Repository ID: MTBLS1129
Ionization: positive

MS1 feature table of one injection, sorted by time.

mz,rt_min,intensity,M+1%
583.043,2.80,2.4e3,99
640.137,2.81,2.7e3,-
443.270,2.81,6.1e3,-
505.264,2.81,4.4e3,50
605.910,2.81,3.2e3,-
245.914,2.81,2.5e3,-
873.326,2.81,2.4e3,-
606.112,2.82,5.4e3,-
606.312,2.82,4.9e3,-
236.070,2.82,2.9e3,-
578.306,2.82,6.5e3,107
873.903,2.82,6.0e3,-
873.760,2.82,6.0e3,-
873.618,2.82,5.3e3,22
874.043,2.82,4.4e3,-
433.981,2.82,3.6e3,47
505.430,2.82,3.6e3,-
434.234,2.82,3.3e3,-
124.041,2.82,2.7e3,-
874.330,2.82,2.6e3,-
873.470,2.83,3.9e3,46
514.789,2.83,3.6e3,71
874.186,2.83,3.6e3,-
258.130,2.83,2.9e3,-
481.261,2.83,1.2e4,19
515.038,2.83,4.3e3,-
643.831,2.83,3.1e3,65
118.122,2.84,7.3e3,-
459.282,2.84,3.1e3,-
424.161,2.84,2.8e3,46
498.944,2.84,3.7e3,77
629.638,2.84,3.3e3,113
236.992,2.85,3.2e3,-
601.982,2.85,2.9e3,97
147.034,2.85,2.6e3,-
451.991,2.85,2.6e3,-
884.048,2.85,2.5e3,-
235.181,2.85,4.6e3,-
451.739,2.85,2.7e3,48
416.229,2.86,4.7e3,24
186.036,2.86,3.4e3,-
416.226,2.86,4.2e3,27
594.613,2.87,8.1e3,93
578.251,2.87,4.8e3,87
847.896,2.87,4.4e3,80
434.193,2.87,4.3e3,27
625.662,2.87,1.3e4,104
500.190,2.87,5.6e3,47
961.425,2.87,4.4e3,40
433.939,2.87,4.2e3,-
481.219,2.87,3.5e3,52
554.263,2.87,3.3e3,93
478.986,2.87,3.1e3,62
333.797,2.87,2.8e3,49
393.949,2.87,2.8e3,-
479.236,2.87,2.8e3,-
470.251,2.88,5.1e3,-
638.315,2.88,2.8e3,97
218.977,2.88,2.6e3,-
523.932,2.89,1.5e4,93
520.803,2.89,1.0e4,53
785.392,2.89,3.1e3,98
522.256,2.89,2.6e3,-
516.313,2.89,2.4e3,-
402.688,2.89,2.4e3,-
261.038,2.90,2.6e3,-
219.899,2.90,2.5e3,-
245.917,2.90,2.4e3,-
513.597,2.90,4.1e3,78
656.312,2.90,3.7e3,60
769.889,2.90,2.6e3,76
520.332,2.91,1.7e4,-
272.936,2.91,1.1e4,-
525.287,2.91,7.5e3,-
407.456,2.91,3.6e3,-
407.707,2.91,3.1e3,-
274.965,2.92,3.8e3,-
699.404,2.92,3.1e3,36
572.815,2.92,2.8e3,50
332.208,2.93,2.8e3,-
89.507,2.93,2.6e3,-
532.619,2.94,4.2e3,89
145.001,2.94,2.8e3,-
282.903,2.95,4.2e3,-
620.792,2.95,3.6e3,61
634.073,2.95,3.5e3,52
633.821,2.95,2.8e3,97
433.965,2.95,6.1e3,64
448.211,2.95,6.0e3,79
563.283,2.95,4.6e3,65
400.240,2.95,3.0e3,74
301.075,2.95,2.8e3,-
434.714,2.95,2.6e3,-
434.219,2.96,6.4e3,-
655.082,2.96,5.3e3,51
654.832,2.96,4.3e3,116
524.266,2.96,3.8e3,-
578.287,2.96,3.4e3,96
168.023,2.96,3.0e3,-
258.130,2.96,2.9e3,-
323.055,2.97,1.7e4,12
477.020,2.97,1.1e4,17
246.996,2.97,5.8e3,22
448.994,2.97,5.3e3,22
494.999,2.97,4.9e3,18
622.942,2.97,2.8e3,-
564.358,2.97,1.2e4,23
569.313,2.97,4.9e3,-
467.006,2.97,2.7e3,-
544.518,2.98,2.4e3,43
276.126,2.98,1.1e4,-
577.326,2.98,3.3e3,88
705.846,2.98,2.9e3,61
473.734,2.99,7.6e3,-
473.482,2.99,7.0e3,68
630.975,2.99,3.7e3,98
459.982,3.00,1.6e4,-
468.966,3.00,1.0e4,-
468.715,3.00,9.6e3,54
624.616,3.00,8.1e3,82
917.447,3.00,6.4e3,87
523.933,3.00,3.0e3,-
666.945,3.00,2.8e3,-
666.346,3.00,6.1e3,-
666.546,3.00,5.3e3,-
666.747,3.00,3.7e3,-
666.144,3.00,3.0e3,35
555.454,3.00,3.0e3,60
555.624,3.00,2.5e3,-
183.185,3.01,4.4e3,-
664.661,3.01,3.0e3,109
145.006,3.01,2.7e3,-
236.999,3.01,3.2e3,-
198.940,3.02,1.4e4,-
318.880,3.02,1.3e4,-
280.099,3.02,9.0e3,-
608.788,3.02,7.3e3,-
88.023,3.02,6.8e3,-
100.113,3.02,5.6e3,-
491.826,3.02,5.4e3,-
458.857,3.02,4.0e3,-
216.950,3.02,3.6e3,-
192.940,3.02,3.3e3,-
225.199,3.02,2.8e3,-
229.142,3.02,2.8e3,-
361.867,3.02,2.4e3,-
184.003,3.02,1.2e4,-
173.929,3.02,2.9e3,-
783.359,3.02,2.8e3,-
260.185,3.03,4.9e3,-
266.214,3.03,3.8e3,-
783.852,3.03,1.3e4,75
608.385,3.03,8.2e3,28
613.340,3.03,3.1e3,-
219.899,3.03,2.6e3,-
535.555,3.04,5.0e3,77
274.968,3.04,3.6e3,-
236.073,3.05,2.9e3,-
218.977,3.05,2.6e3,-
257.979,3.05,1.0e4,-
587.791,3.06,5.8e3,37
199.188,3.06,3.8e3,-
245.917,3.06,2.6e3,-
272.933,3.06,9.8e3,-
587.541,3.06,4.6e3,102
256.954,3.06,3.9e3,-
271.916,3.06,3.3e3,-
520.266,3.06,3.1e3,83
145.003,3.06,3.0e3,-
689.311,3.07,3.1e3,-
689.110,3.08,2.6e3,-
374.305,3.08,2.5e3,-
680.339,3.08,3.2e3,-
536.247,3.09,7.9e3,87
680.172,3.09,2.8e3,92
652.412,3.09,5.2e3,27
556.987,3.09,3.8e3,93
627.645,3.09,3.5e3,83
218.974,3.09,2.7e3,-
843.622,3.10,3.9e3,59
843.374,3.10,3.3e3,82
674.902,3.10,3.3e3,-
326.068,3.10,3.3e3,-
698.109,3.10,2.5e3,-
675.105,3.11,3.9e3,-
547.799,3.11,4.3e3,81
505.591,3.11,4.1e3,94
520.535,3.11,2.5e3,60
726.339,3.12,1.2e4,76
548.052,3.12,5.2e3,-
497.211,3.12,4.5e3,71
520.787,3.12,2.6e3,-
282.903,3.12,4.0e3,-
506.521,3.12,3.2e3,-
344.208,3.12,2.8e3,-
489.733,3.13,7.1e3,51
326.826,3.13,6.4e3,50
940.504,3.13,3.2e3,55
506.265,3.13,2.9e3,65
272.933,3.14,1.0e4,-
696.434,3.14,3.1e3,44
726.665,3.15,3.7e3,71
545.253,3.15,5.7e3,34
545.004,3.15,4.3e3,85
291.112,3.15,3.3e3,-
528.243,3.16,3.7e3,77
274.965,3.16,3.6e3,-
621.924,3.16,3.5e3,-
518.771,3.16,2.5e3,-
217.107,3.16,7.7e3,-
791.861,3.16,6.2e3,86
622.124,3.16,4.9e3,-
260.185,3.16,4.8e3,-
622.328,3.16,4.5e3,-
173.080,3.16,3.5e3,-
219.899,3.16,2.7e3,-
622.528,3.16,2.6e3,-
518.603,3.16,2.5e3,64
777.399,3.16,2.4e3,64
204.104,3.17,4.5e3,-
394.196,3.17,4.1e3,36
383.168,3.17,3.2e3,-
154.004,3.17,3.0e3,-
282.907,3.18,3.9e3,-
90.526,3.19,4.6e3,-
282.903,3.19,4.3e3,-
594.286,3.19,3.7e3,39
527.948,3.19,3.2e3,93
569.271,3.19,2.5e3,105
147.035,3.19,2.4e3,-
229.139,3.19,2.0e4,-
260.925,3.19,2.9e3,-
272.933,3.20,1.0e4,-
606.573,3.20,3.0e3,-
837.995,3.20,2.4e3,-
574.310,3.21,4.7e3,-
574.060,3.21,4.1e3,81
188.069,3.21,3.2e3,-
145.003,3.21,3.0e3,-
765.076,3.21,2.7e3,130
245.914,3.21,2.6e3,-
112.978,3.21,1.0e4,-
271.117,3.22,8.9e3,11
257.975,3.22,8.6e3,22
430.242,3.22,1.7e4,20
169.976,3.22,2.5e3,-
449.150,3.24,1.9e4,18
576.321,3.24,4.9e3,-
576.071,3.24,3.3e3,97
840.949,3.24,2.5e3,84
560.970,3.24,6.1e3,94
82.014,3.24,3.8e3,-
506.174,3.25,1.2e4,22
271.916,3.25,3.1e3,-
346.222,3.25,2.6e3,-
645.596,3.25,1.5e4,42
860.116,3.25,6.4e3,149
626.835,3.25,5.6e3,43
219.899,3.25,2.9e3,-
524.266,3.25,2.5e3,-
645.343,3.26,1.1e4,108
231.910,3.26,6.0e3,-
655.082,3.26,5.2e3,43
627.086,3.26,3.9e3,-
654.827,3.26,3.8e3,116
545.554,3.26,2.8e3,-
239.966,3.26,1.3e4,-
567.293,3.28,4.1e3,71
738.031,3.28,2.4e3,95
553.780,3.29,5.6e3,-
553.528,3.29,4.5e3,79
737.703,3.29,3.0e3,96
203.063,3.30,9.6e3,-
126.989,3.30,4.1e3,-
631.086,3.30,3.9e3,106
256.168,3.30,3.2e3,-
841.111,3.30,3.3e3,89
299.109,3.31,1.8e4,12
315.078,3.31,4.6e3,-
144.982,3.31,3.1e3,-
557.301,3.31,2.5e3,79
235.150,3.32,5.5e3,-
906.186,3.32,7.5e3,-
712.081,3.33,1.4e4,-
830.759,3.33,1.4e4,-
846.466,3.33,8.1e3,-
996.409,3.33,7.4e3,-
664.743,3.33,6.4e3,-
767.163,3.33,4.3e3,-
369.145,3.33,4.0e3,-
623.198,3.33,3.5e3,-
869.813,3.33,3.5e3,-
713.945,3.33,3.3e3,-
725.008,3.33,3.2e3,-
869.609,3.33,2.8e3,-
830.595,3.33,1.8e4,-
939.847,3.33,1.7e4,-
939.735,3.33,1.4e4,-
769.608,3.33,1.4e4,-
906.006,3.33,1.1e4,-
712.294,3.33,8.6e3,-
996.506,3.33,7.9e3,-
996.705,3.33,6.4e3,-
247.086,3.33,5.6e3,-
849.761,3.33,5.0e3,-
846.568,3.33,4.6e3,-
906.373,3.33,3.7e3,-
771.242,3.33,3.5e3,-
724.849,3.33,2.6e3,109
713.724,3.33,2.5e3,114
943.951,3.33,2.5e3,113
708.385,3.33,2.4e3,-
846.266,3.34,2.0e4,-
651.056,3.34,1.9e4,-
766.701,3.34,1.9e4,-
705.473,3.34,1.7e4,-
766.853,3.34,1.6e4,-
712.010,3.34,1.5e4,-
651.205,3.34,1.3e4,-
712.150,3.34,1.2e4,-
767.007,3.34,1.1e4,-
664.610,3.34,8.5e3,-
939.626,3.34,8.2e3,200
705.639,3.34,5.9e3,-
769.785,3.34,4.0e3,-
604.622,3.34,3.8e3,-
944.064,3.34,3.4e3,-
274.968,3.34,3.2e3,-
712.437,3.34,3.2e3,-
651.132,3.34,1.7e4,-
846.368,3.34,1.4e4,-
906.098,3.34,1.1e4,-
830.925,3.34,6.6e3,-
712.368,3.34,6.4e3,-
906.282,3.34,6.0e3,-
849.964,3.34,4.1e3,-
664.877,3.34,4.0e3,-
996.810,3.34,3.9e3,-
849.860,3.34,3.7e3,-
940.516,3.34,3.4e3,-
848.264,3.34,3.4e3,-
939.511,3.34,3.3e3,-
611.975,3.34,3.3e3,108
906.464,3.34,2.6e3,-
858.406,3.35,5.0e3,-
651.362,3.35,4.8e3,-
858.608,3.35,4.5e3,-
762.378,3.35,4.0e3,67
715.510,3.35,4.2e3,69
858.209,3.35,3.4e3,-
715.341,3.35,3.4e3,109
833.393,3.36,3.9e3,-
832.393,3.36,3.9e3,-
737.892,3.36,3.5e3,-
833.591,3.36,2.6e3,-
536.280,3.36,1.8e4,59
240.150,3.36,1.7e4,-
832.797,3.36,9.3e3,-
832.599,3.36,8.7e3,-
832.996,3.36,8.1e3,-
279.092,3.36,7.4e3,-
693.999,3.36,5.8e3,110
833.197,3.36,5.3e3,-
738.138,3.36,5.1e3,-
944.397,3.36,2.9e3,-
370.505,3.36,2.8e3,60
940.298,3.37,9.6e3,-
694.164,3.37,6.4e3,-
940.407,3.37,5.6e3,-
693.831,3.37,2.8e3,-
909.732,3.37,2.6e3,-
942.395,3.37,1.0e4,83
641.247,3.37,4.9e3,95
257.138,3.37,3.3e3,-
564.270,3.37,2.6e3,-
940.060,3.38,1.9e4,-
940.181,3.38,1.5e4,-
998.936,3.38,1.3e4,-
887.888,3.38,8.5e3,-
888.057,3.38,6.7e3,-
838.114,3.38,4.7e3,-
594.545,3.38,4.4e3,41
834.255,3.38,3.9e3,-
594.294,3.38,3.3e3,90
770.006,3.38,3.1e3,-
998.812,3.38,1.7e4,-
887.946,3.38,7.2e3,-
999.064,3.38,6.7e3,-
776.034,3.38,6.4e3,-
952.128,3.38,5.4e3,-
841.158,3.38,3.8e3,-
999.317,3.38,3.1e3,-
887.776,3.39,9.0e3,-
659.321,3.39,3.9e3,97
910.007,3.39,2.9e3,-
341.132,3.39,2.8e3,-
697.337,3.39,2.5e3,104
833.842,3.39,5.4e3,-
932.119,3.39,5.3e3,-
880.498,3.39,4.2e3,-
